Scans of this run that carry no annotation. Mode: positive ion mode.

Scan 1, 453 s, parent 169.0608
123.0548/1.000 169.0599/0.171 125.0704/0.169 95.0602/0.168 97.0757/0.152 96.0685/0.080 54.0343/0.079 68.0497/0.046

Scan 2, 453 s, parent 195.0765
120.0440/1.000 92.0497/0.345 65.0388/0.162

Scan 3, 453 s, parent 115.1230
72.0810/1.000 55.0547/0.389 74.0964/0.161 57.0577/0.071 98.0969/0.049 115.1232/0.048

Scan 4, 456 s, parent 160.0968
100.0755/1.000 142.0866/0.565 86.0598/0.255 68.0498/0.173 96.0810/0.151 160.0967/0.106 70.0651/0.094 56.0498/0.071 55.0545/0.055

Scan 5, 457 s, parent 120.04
92.0497/1.000 65.0387/0.646

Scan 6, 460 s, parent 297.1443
297.1426/1.000 84.0812/0.382 126.0554/0.310 67.0546/0.094 130.0854/0.029 56.0498/0.027 126.0917/0.026 85.0650/0.019 69.0699/0.016 60.0443/0.015

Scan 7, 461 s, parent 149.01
125.9977/1.000 62.9295/0.430 59.0494/0.095 86.0559/0.051 85.0479/0.050 73.0650/0.042

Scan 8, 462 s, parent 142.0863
142.0865/1.000 68.0497/0.685 96.0809/0.639 56.0497/0.037 114.0553/0.030

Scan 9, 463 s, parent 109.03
62.9900/1.000 65.0059/0.481 109.0320/0.376 91.0213/0.061

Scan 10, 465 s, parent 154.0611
154.0614/1.000 95.0242/0.660 68.0131/0.527 136.0500/0.473 112.0500/0.325 69.0450/0.100 110.0718/0.036 52.0185/0.027

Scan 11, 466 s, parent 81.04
54.0343/1.000 53.9978/0.383

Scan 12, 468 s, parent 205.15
100.0754/1.000 160.0966/0.213 142.0866/0.180 164.0696/0.074

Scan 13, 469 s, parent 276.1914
84.0811/1.000 126.0917/0.743 85.0287/0.245 231.1334/0.230 213.1248/0.155 189.1228/0.061

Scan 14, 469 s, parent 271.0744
140.0164/1.000 100.0756/0.442 96.0444/0.362 169.1332/0.332 182.0269/0.302 166.0324/0.162 208.0416/0.114 112.0216/0.093 108.0439/0.090 121.0106/0.059
149.0058/0.049 130.0502/0.042

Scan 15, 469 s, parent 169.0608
123.0549/1.000 125.0707/0.372 97.0759/0.312 169.0602/0.299 95.0602/0.191 96.0685/0.173 54.0344/0.069 84.0447/0.053 81.0447/0.051

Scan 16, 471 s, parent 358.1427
208.0414/1.000 140.0162/0.901 166.0323/0.754 271.0736/0.368 96.0443/0.228 313.0837/0.213 149.0057/0.205 225.0694/0.190 295.0739/0.161 121.0102/0.136
182.0267/0.116 133.0525/0.088 253.0639/0.085 184.0420/0.072 112.0217/0.061 138.0366/0.052 194.0265/0.047 130.0502/0.045

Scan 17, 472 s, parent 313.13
140.0162/1.000 208.0417/0.793 166.0323/0.631 96.0443/0.322 149.0056/0.210 271.0738/0.191 121.0103/0.162 182.0269/0.161 133.0523/0.109 225.0697/0.092
112.0218/0.088 253.0638/0.054 138.0374/0.051 254.0479/0.050 108.0442/0.050 130.0504/0.049 194.0266/0.048 94.0650/0.045

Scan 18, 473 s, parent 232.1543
85.0285/1.000 232.1534/0.370 173.0813/0.138 60.0810/0.063

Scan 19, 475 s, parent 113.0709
95.0601/1.000 113.0704/0.377 68.0497/0.184 70.0651/0.054

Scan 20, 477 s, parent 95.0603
53.9978/1.000 54.0344/0.765 95.0601/0.662 68.0498/0.157

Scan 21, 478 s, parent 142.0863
142.0866/1.000 68.0498/0.709 96.0810/0.564 100.0754/0.061 114.0553/0.049 56.0498/0.042

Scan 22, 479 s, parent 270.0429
140.0161/1.000 182.0267/0.567 96.0443/0.417 154.0321/0.184 109.0525/0.166 110.0597/0.147 112.0218/0.121 108.0442/0.113 208.0445/0.098 192.0121/0.081
270.0439/0.073 190.0488/0.055 196.0442/0.055

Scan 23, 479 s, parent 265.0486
108.0442/1.000 168.0656/0.956 248.0235/0.780 126.0553/0.509 80.0491/0.294 130.0500/0.184 125.0466/0.107 96.0443/0.101 220.1181/0.101 84.0444/0.087
88.0393/0.069 91.0544/0.067 97.0521/0.064 109.0287/0.048 56.0498/0.040

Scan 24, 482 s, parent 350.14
129.0542/1.000 130.0653/0.156 131.0689/0.138 101.0597/0.047 57.0336/0.046

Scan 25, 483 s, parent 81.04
54.0343/1.000 53.9977/0.351

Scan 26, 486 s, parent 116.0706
98.0602/1.000 116.0710/0.966 55.0180/0.349 70.0651/0.261 55.0544/0.227 72.0446/0.144 72.0812/0.103 69.0335/0.059

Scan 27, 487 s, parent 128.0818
128.0823/1.000 57.0452/0.361 86.0597/0.195 82.0654/0.091

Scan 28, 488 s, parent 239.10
239.0992/1.000 151.0837/0.204 191.8783/0.117 193.1324/0.114 64.9274/0.041 215.8993/0.031 214.8948/0.029 152.0677/0.029 188.1766/0.024 171.8334/0.021
154.8387/0.019 83.0126/0.017 55.0709/0.014 50.9906/0.014

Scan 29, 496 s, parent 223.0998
81.0697/1.000 123.0806/0.647 141.0909/0.589 95.0856/0.554 205.0906/0.278 79.0545/0.209 67.0544/0.198 223.1005/0.133 55.0544/0.083 69.0701/0.083
115.0752/0.077 65.0053/0.064 122.0268/0.064 93.0700/0.056 99.0802/0.049 71.0492/0.046 97.0648/0.044 53.0389/0.044

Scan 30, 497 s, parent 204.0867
186.0765/1.000 144.0650/0.581 56.0498/0.521 98.0602/0.490 138.0555/0.346 84.0444/0.338 126.0554/0.315 186.0596/0.314 81.0336/0.290 96.0443/0.281
70.0649/0.264 116.0711/0.218 60.0447/0.120 53.0389/0.100 99.0633/0.092 158.0814/0.091 85.0285/0.084 109.0288/0.081

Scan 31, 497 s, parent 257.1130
257.1134/1.000 108.0443/0.655 125.0706/0.587 240.0875/0.238 80.0492/0.234 82.0654/0.191 53.0390/0.117 149.0232/0.074 212.0956/0.060 69.0336/0.048
96.0441/0.040 109.0525/0.039 126.0784/0.038 81.0571/0.033 98.0601/0.028

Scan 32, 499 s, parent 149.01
125.9976/1.000 62.9295/0.400 73.0649/0.106 121.9654/0.104 59.0493/0.044

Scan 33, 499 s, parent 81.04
54.0343/1.000 53.9978/0.373

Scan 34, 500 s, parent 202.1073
202.1064/1.000 184.0963/0.293 156.1019/0.158 144.0652/0.142 81.0696/0.141 102.0919/0.093 142.0865/0.090 83.0729/0.077 124.0762/0.073 84.0809/0.069
82.0652/0.064 72.0444/0.056 116.0343/0.053 70.0655/0.052 67.0544/0.050 154.9575/0.046 73.0282/0.042 113.0601/0.041

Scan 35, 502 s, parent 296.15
137.0455/1.000 85.0285/0.480 296.1480/0.181 107.0486/0.146 110.0356/0.069 167.0270/0.064 119.0351/0.043

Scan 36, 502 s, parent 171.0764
171.0775/1.000 96.0685/0.839 125.0707/0.809 97.0758/0.261 95.0602/0.238 81.0448/0.083

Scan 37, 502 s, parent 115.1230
72.0810/1.000 55.0547/0.355 74.0963/0.120 57.0578/0.074 115.1232/0.068 98.0960/0.045

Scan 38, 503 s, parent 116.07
72.0811/1.000 116.0710/0.834 98.0600/0.527 70.0649/0.376 73.0839/0.348 55.0183/0.271 55.0548/0.241 98.0967/0.185 56.0577/0.103 99.1045/0.083
84.0810/0.047

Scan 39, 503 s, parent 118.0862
86.0967/1.000 100.0754/0.374 118.0858/0.205 82.0652/0.128 72.0804/0.121 58.0655/0.119 56.0498/0.096 101.1196/0.048 57.0336/0.044

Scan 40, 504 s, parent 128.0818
128.0823/1.000 86.0598/0.455 57.0448/0.351 82.0654/0.215 55.0543/0.022

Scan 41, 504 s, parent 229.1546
229.1532/1.000 70.0651/0.595 142.0866/0.266 58.0652/0.083 96.0810/0.068 60.0811/0.045 114.0557/0.037

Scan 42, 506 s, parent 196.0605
121.0281/1.000 100.0755/0.289 65.0388/0.255 169.1331/0.222 111.0442/0.092

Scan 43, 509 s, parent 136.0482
95.0600/1.000 136.0483/0.147 68.0496/0.122 91.0543/0.076

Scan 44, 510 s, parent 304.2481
111.1165/1.000 69.0701/0.790 55.0544/0.138 199.1687/0.136 53.0027/0.064

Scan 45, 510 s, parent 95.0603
53.9978/1.000 95.0601/0.948 54.0343/0.718 68.0497/0.272

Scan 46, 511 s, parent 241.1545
241.1532/1.000 58.0656/0.288 84.0810/0.134 70.0651/0.050 196.0964/0.048 128.1069/0.035 98.0960/0.014

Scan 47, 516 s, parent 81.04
54.0343/1.000 53.9978/0.277

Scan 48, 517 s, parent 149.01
125.9975/1.000 62.9294/0.477 121.9667/0.109 73.0649/0.107 87.0634/0.054

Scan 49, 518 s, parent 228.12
114.0657/1.000 115.0695/0.769 115.0624/0.152 86.0711/0.047

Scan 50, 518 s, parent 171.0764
171.0754/1.000 96.0684/0.921 125.0706/0.485 95.0601/0.425 97.0757/0.158 68.0497/0.060

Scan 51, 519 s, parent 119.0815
58.0656/1.000 76.0760/0.786 101.0713/0.309 73.0395/0.129

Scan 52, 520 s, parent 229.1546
229.1534/1.000 70.0651/0.633 142.0867/0.297 58.0653/0.083 96.0810/0.071 60.0811/0.069 114.0557/0.039 114.0909/0.029

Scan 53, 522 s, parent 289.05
193.9984/1.000 289.0479/0.652 62.9295/0.427 122.9618/0.171 217.0139/0.156 114.0657/0.094 123.9821/0.084 112.0510/0.055 175.9879/0.052

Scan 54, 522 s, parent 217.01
193.9980/1.000 62.9294/0.410 217.0136/0.183 122.9614/0.145 123.9816/0.074 72.0811/0.052 112.0507/0.043 125.0225/0.042

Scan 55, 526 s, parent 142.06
96.0637/1.000 95.0601/0.209 97.0709/0.111

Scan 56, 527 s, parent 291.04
195.9973/1.000 291.0438/0.762 64.9275/0.494 124.9592/0.223 219.0136/0.165 125.9803/0.106 112.0510/0.072 177.9866/0.046 111.9644/0.044

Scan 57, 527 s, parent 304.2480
111.1163/1.000 69.0700/0.632 55.0547/0.108 199.1682/0.105 53.0026/0.043

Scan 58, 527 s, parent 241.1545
241.1532/1.000 58.0652/0.302 84.0810/0.131 70.0650/0.059 196.0966/0.037 128.1071/0.028 144.1012/0.016 168.1010/0.015 98.0960/0.015

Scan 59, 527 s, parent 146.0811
86.0603/1.000 84.0809/0.483 146.0818/0.277 87.0441/0.074 62.9293/0.046 100.1124/0.041 69.0334/0.040

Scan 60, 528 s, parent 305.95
193.9979/1.000 282.9329/0.994 62.9293/0.534 187.8825/0.339 305.9459/0.154 122.9616/0.121 114.0668/0.098 217.0168/0.085 123.9818/0.081

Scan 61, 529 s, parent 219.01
195.9971/1.000 64.9275/0.439 219.0136/0.186 124.9592/0.145 125.9806/0.067

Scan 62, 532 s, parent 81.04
54.0343/1.000 53.9978/0.316

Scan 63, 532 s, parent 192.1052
69.0699/1.000 175.0788/0.886 115.0752/0.366 61.0108/0.291 97.0647/0.191 73.0649/0.145

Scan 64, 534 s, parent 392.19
114.0657/1.000 166.0729/0.945 167.0559/0.223 124.0513/0.090

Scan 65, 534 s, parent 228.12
114.0657/1.000 115.0694/0.814 115.0624/0.144 86.0711/0.041

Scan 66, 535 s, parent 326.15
194.1034/1.000 124.0501/0.165 167.0559/0.146 213.0981/0.042

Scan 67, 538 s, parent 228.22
114.0657/1.000 115.0694/0.845 115.0624/0.155

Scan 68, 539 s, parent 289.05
193.9983/1.000 289.0478/0.553 62.9290/0.456 122.9618/0.188 217.0137/0.113 123.9821/0.101 112.0502/0.069 175.9864/0.055 114.0656/0.044 151.9766/0.044

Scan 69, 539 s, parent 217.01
193.9981/1.000 62.9294/0.461 217.0137/0.181 122.9614/0.157 123.9821/0.071

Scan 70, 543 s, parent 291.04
195.9972/1.000 291.0437/0.594 64.9275/0.513 124.9592/0.156 219.0135/0.151 125.9803/0.077 112.0512/0.054 177.9865/0.041

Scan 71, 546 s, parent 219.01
195.9971/1.000 64.9275/0.454 219.0131/0.204 124.9592/0.137 84.0445/0.090 125.9804/0.064 130.0502/0.048 153.9743/0.040

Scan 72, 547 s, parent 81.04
54.0343/1.000 53.9978/0.356

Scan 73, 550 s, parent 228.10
114.0657/1.000 115.0696/0.802 115.0624/0.140 110.0718/0.054 86.0710/0.048

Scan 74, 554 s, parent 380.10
204.0637/1.000 114.0668/0.221 380.0962/0.156

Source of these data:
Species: Homo sapiens
MS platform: Q Exactive
Study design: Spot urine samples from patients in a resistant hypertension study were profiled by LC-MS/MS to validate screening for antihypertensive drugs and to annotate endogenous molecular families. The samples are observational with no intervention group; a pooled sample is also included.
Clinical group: resistant hypertension patients
Material: urine
Smoking: NonSmoker
Method: pHILIC, Q Exactive, positive mode MS/MS
Extract: chloroform/methanol/water (1:3:1)
Title: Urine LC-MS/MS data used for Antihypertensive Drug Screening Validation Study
